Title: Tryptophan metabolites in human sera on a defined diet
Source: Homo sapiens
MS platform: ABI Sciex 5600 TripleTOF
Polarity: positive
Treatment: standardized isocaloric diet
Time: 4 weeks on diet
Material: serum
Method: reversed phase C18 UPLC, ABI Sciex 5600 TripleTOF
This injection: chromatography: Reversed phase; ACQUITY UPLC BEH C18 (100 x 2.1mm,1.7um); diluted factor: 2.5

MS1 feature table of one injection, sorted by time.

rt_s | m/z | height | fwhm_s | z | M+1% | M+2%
1157 | 279.123 | 1.9e2 | 16 | - | - | -
1157 | 201.095 | 6.7e1 | 23 | - | - | -
1157 | 167.123 | 4.2e1 | 21 | - | - | -
1157 | 161.147 | 3.7e1 | 16 | - | - | -
1159 | 126.975 | 3.0e2 | 18 | - | - | -
1159 | 194.138 | 2.0e2 | 28 | - | - | -
1159 | 268.134 | 1.7e2 | 11 | - | - | -
1159 | 140.081 | 1.7e2 | 11 | - | - | -
1159 | 213.131 | 1.3e2 | 28 | - | - | -
1159 | 273.200 | 1.2e2 | 9 | - | - | -
1159 | 144.010 | 1.1e2 | 48 | - | - | -
1159 | 181.102 | 1.1e2 | 11 | - | - | -
1159 | 143.050 | 1.0e2 | 37 | - | - | -
1159 | 187.078 | 9.2e1 | 37 | - | - | -
1159 | 157.099 | 9.0e1 | 18 | - | - | -
1159 | 125.975 | 8.8e1 | 39 | - | - | -
1159 | 270.308 | 8.0e1 | 25 | - | - | -
1159 | 141.007 | 6.9e1 | 21 | - | - | -
1159 | 93.077 | 6.9e1 | 32 | - | - | -
1159 | 135.056 | 6.8e1 | 14 | - | - | -
1159 | 284.326 | 6.6e1 | 28 | - | - | -
1159 | 144.079 | 6.3e1 | 28 | - | - | -
1159 | 144.995 | 6.3e1 | 9 | - | - | -
1159 | 88.020 | 5.1e1 | 28 | - | - | -
1159 | 116.080 | 4.9e1 | 18 | - | - | -
1159 | 211.127 | 4.7e1 | 23 | - | - | -
1159 | 141.104 | 4.4e1 | 32 | - | - | -
1159 | 163.090 | 4.1e1 | 23 | - | - | -
1162 | 132.015 | 2.6e2 | 34 | - | - | -
1162 | 180.008 | 9.2e1 | 30 | - | - | -
1162 | 85.947 | 6.9e1 | 53 | - | - | -
1166 | 161.111 | 4.3e1 | 18 | - | - | -
1168 | 113.115 | 6.0e1 | 18 | - | - | -
1171 | 106.013 | 3.8e1 | 23 | - | - | -
1171 | 62.985 | 3.1e1 | 23 | - | - | -
1171 | 86.024 | 1.7e1 | 16 | - | - | -
1173 | 122.974 | 3.6e2 | 28 | - | - | -
1173 | 145.049 | 2.7e2 | 23 | - | - | -
1173 | 327.115 | 2.4e2 | 7 | - | - | -
1173 | 147.036 | 2.3e2 | 9 | - | - | -
